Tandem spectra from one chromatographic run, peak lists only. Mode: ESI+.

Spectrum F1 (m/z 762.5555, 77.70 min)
<peaks>
100.1121;100
124.9998;3
184.0731;68
439.2023;3
495.2654;25
551.3270;14
607.3906;3
</peaks>

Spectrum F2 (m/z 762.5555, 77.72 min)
<peaks>
184.0238;11
607.4214;9
663.4963;100
744.6122;6
</peaks>

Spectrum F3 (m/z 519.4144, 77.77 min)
<peaks>
255.1537;5
281.1819;5
387.3318;7
389.3788;9
419.4187;5
420.3510;9
445.1936;9
447.4431;5
459.3055;15
461.4054;25
473.5180;8
474.3568;7
477.4537;5
483.5219;9
500.5006;16
501.4416;100
502.3301;20
503.1467;10
</peaks>

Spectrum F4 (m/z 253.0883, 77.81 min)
<peaks>
151.0350;3
168.9608;10
192.9986;14
194.9477;16
197.1547;4
207.0681;6
210.9619;100
217.1321;9
235.1318;58
</peaks>

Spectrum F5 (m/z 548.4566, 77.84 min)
<peaks>
305.2476;7
306.2676;17
418.3755;12
431.3410;8
448.4341;14
449.4587;46
460.7498;6
475.5147;18
485.3871;7
488.5005;23
490.4560;20
491.3431;9
503.3607;9
512.5083;12
513.4396;9
530.4725;100
531.4656;62
532.5710;7
</peaks>

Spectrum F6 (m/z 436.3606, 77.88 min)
<peaks>
100.1084;66
322.9482;6
324.1645;4
325.0038;6
337.3129;3
376.3450;4
378.3064;4
390.1857;4
391.2919;100
417.4090;4
418.4360;24
419.4070;11
</peaks>

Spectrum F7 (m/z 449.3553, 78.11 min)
<peaks>
99.0896;23
100.1280;11
141.0623;77
142.1265;59
143.1881;14
289.0805;34
290.1608;100
291.1898;94
307.2320;10
308.2446;20
309.2372;27
389.3354;12
391.4085;11
413.4042;12
430.4128;7
431.3964;61
432.3143;10
433.2269;8
</peaks>

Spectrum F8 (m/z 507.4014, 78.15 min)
<peaks>
309.2992;4
377.2943;3
419.4050;5
433.2688;5
447.3099;16
448.4991;12
449.3329;11
450.1482;7
461.3272;22
462.3834;100
463.3660;5
471.5377;6
477.4416;3
489.4234;74
490.3829;13
498.9728;4
</peaks>

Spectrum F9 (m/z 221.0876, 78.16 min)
<peaks>
102.9523;2
104.9680;5
116.9680;4
118.9836;48
132.9992;3
161.0304;37
179.0410;11
221.0876;100
</peaks>

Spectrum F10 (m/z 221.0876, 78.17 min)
<peaks>
83.0769;5
95.0771;4
111.1267;5
121.0431;4
125.1077;4
149.1219;10
151.1708;6
161.0733;52
161.9133;4
163.1368;20
165.0366;10
175.2249;7
177.0829;5
179.0787;21
185.2111;5
203.1041;100
204.0707;14
206.2277;4
</peaks>

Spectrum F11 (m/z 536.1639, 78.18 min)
<peaks>
100.1120;11
147.0656;4
149.0447;53
167.0551;13
221.0838;11
223.0631;10
225.0427;4
239.0944;6
281.0509;79
299.0615;100
326.9649;7
341.0175;11
344.9758;23
359.0280;15
415.0363;43
417.8574;5
476.8708;5
</peaks>

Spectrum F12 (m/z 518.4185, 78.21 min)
<peaks>
388.3657;7
401.2605;8
419.3875;59
430.2440;12
442.3807;7
444.4464;7
455.1469;10
458.3693;13
459.3290;12
460.4839;22
461.3827;13
473.3672;32
475.3906;6
476.3420;7
482.3870;8
483.4271;10
500.5032;100
501.4212;57
</peaks>

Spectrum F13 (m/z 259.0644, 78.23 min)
<peaks>
121.1270;11
137.1425;8
141.0832;9
147.0816;10
157.0229;16
169.1345;10
177.1736;9
198.0593;14
199.2279;52
212.9583;13
214.0906;13
215.1640;9
217.1827;47
224.1981;12
230.2370;8
231.1575;30
241.1584;100
242.1623;23
</peaks>

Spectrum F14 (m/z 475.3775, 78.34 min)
<peaks>
141.0852;17
155.1267;9
169.0971;6
238.1266;6
289.1056;12
303.1315;22
307.3492;13
317.3681;8
321.3113;7
335.2966;8
363.2489;12
387.2921;6
415.3336;15
417.2647;10
419.2203;100
431.3217;7
457.3411;66
458.3963;16
</peaks>

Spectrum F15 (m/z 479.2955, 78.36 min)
<peaks>
137.0207;4
151.1631;6
235.2392;4
285.1884;4
380.3355;7
401.3643;6
403.4893;8
405.4001;5
419.3387;19
420.5016;5
421.3648;18
423.2698;6
433.3015;18
434.3630;65
443.3782;15
460.4539;10
461.4069;100
462.3116;18
</peaks>

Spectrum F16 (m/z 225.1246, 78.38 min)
<peaks>
99.0930;4
109.1236;4
111.1409;3
123.0670;8
139.0505;4
141.0487;5
151.0920;11
153.0678;4
165.0921;11
167.1561;10
169.1268;6
179.0816;17
183.0048;89
189.1778;25
197.2462;8
207.0950;100
208.1151;8
209.0362;5
</peaks>

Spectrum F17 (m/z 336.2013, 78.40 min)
<peaks>
115.1410;12
123.1236;13
125.1188;8
137.1605;10
164.1887;11
195.1034;9
201.1693;7
222.2632;8
243.0129;9
251.2002;8
261.2203;13
276.2767;22
291.2193;10
294.3528;10
300.3542;11
301.2733;21
318.2357;100
319.2159;69
</peaks>

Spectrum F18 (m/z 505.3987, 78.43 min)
<peaks>
195.0019;6
197.2181;6
201.2546;5
277.2064;6
283.2017;6
387.3679;7
391.2896;9
408.6915;6
417.2472;9
429.3059;5
445.3903;16
447.3606;17
448.4212;5
461.4404;8
470.3438;6
487.4955;100
488.5632;25
497.1964;7
</peaks>

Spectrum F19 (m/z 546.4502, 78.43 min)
<peaks>
447.3407;100
527.8169;3
528.4538;13
529.4038;18
</peaks>

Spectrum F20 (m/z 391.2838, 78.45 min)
<peaks>
71.0757;12
113.0727;32
148.9900;100
166.9908;25
261.1283;18
279.1193;98
373.3802;12
</peaks>

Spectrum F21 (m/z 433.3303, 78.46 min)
<peaks>
99.0717;15
127.0408;60
141.0658;76
149.0040;20
208.9638;5
210.9258;7
275.1208;92
289.1613;100
293.1795;31
307.1884;28
318.9824;9
320.8857;65
321.9873;5
322.9035;46
323.9101;4
373.4049;4
415.3787;26
416.3636;9
</peaks>

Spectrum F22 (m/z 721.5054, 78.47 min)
<peaks>
100.1119;14
143.9472;6
184.0729;100
185.0766;11
211.7603;7
504.7272;6
555.9875;6
588.7445;6
590.1374;6
608.2574;6
</peaks>

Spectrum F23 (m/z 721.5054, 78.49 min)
<peaks>
184.0012;23
185.0198;9
537.6591;9
591.4565;15
603.5885;9
617.5662;14
627.5869;10
633.4893;12
647.6139;22
660.9584;12
661.6957;47
663.4524;30
675.3302;18
676.5686;14
685.6549;15
703.0391;22
703.7189;100
704.5291;16
</peaks>

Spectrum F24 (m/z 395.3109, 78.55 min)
<peaks>
109.1034;14
123.0083;7
125.1162;4
137.0642;6
151.1415;12
165.1474;9
193.1292;8
235.2637;6
253.2432;4
293.2294;5
307.1827;8
333.3838;5
335.2004;16
337.3288;9
349.2989;11
359.3557;24
377.3112;100
378.2208;11
</peaks>

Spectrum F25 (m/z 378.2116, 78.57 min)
<peaks>
99.0465;18
113.1025;14
115.1365;16
123.0793;21
141.1336;13
243.1974;9
248.1248;8
315.3295;14
316.2658;7
318.3728;24
319.2125;12
320.2585;11
333.2802;11
342.2909;12
343.1888;19
359.4001;19
360.2649;100
361.3132;54
</peaks>

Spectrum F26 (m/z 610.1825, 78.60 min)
<peaks>
100.1121;8
149.0448;45
167.0554;9
221.0841;54
225.0427;7
239.0945;25
266.9989;17
268.9791;5
281.0511;35
283.2630;15
285.0095;100
299.0617;41
326.9638;5
344.9759;16
355.0696;67
400.9848;28
415.0359;6
418.9947;13
</peaks>

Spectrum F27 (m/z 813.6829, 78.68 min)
<peaks>
183.9717;100
628.6807;7
753.6300;5
755.7256;3
795.6527;33
796.6885;3
</peaks>

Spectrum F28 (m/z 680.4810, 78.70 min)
<peaks>
477.3617;3
550.5085;3
562.5482;3
568.4940;3
605.1284;5
606.5134;4
608.5999;4
617.7134;6
620.4934;10
622.4147;5
623.4846;6
624.5021;29
627.3528;3
645.6128;8
662.5471;100
663.6260;37
</peaks>

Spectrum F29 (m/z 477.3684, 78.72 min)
<peaks>
123.0296;4
181.1496;4
193.1240;4
195.0280;4
255.2260;5
291.2066;4
389.2719;8
403.2027;14
415.4198;4
417.4001;12
419.2782;21
421.3263;11
431.4499;5
435.4695;7
441.4168;11
459.3555;100
460.2504;34
461.0753;4
</peaks>

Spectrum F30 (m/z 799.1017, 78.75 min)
<peaks>
90.9746;6
100.1115;18
124.9996;13
127.9096;6
184.0730;100
185.0759;11
301.7057;7
309.0607;7
314.9231;21
348.2126;7
429.0644;20
452.2024;7
569.2744;6
615.3028;6
665.3265;7
701.1729;7
762.6644;6
780.7202;9
</peaks>

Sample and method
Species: Mus musculus
Instrument: LTQ Orbitrap Velos Pro
Material: lung
Time: 2 days
Method: lipidomics LC-MS/MS positive mode, LTQ Orbitrap Velos Pro
Data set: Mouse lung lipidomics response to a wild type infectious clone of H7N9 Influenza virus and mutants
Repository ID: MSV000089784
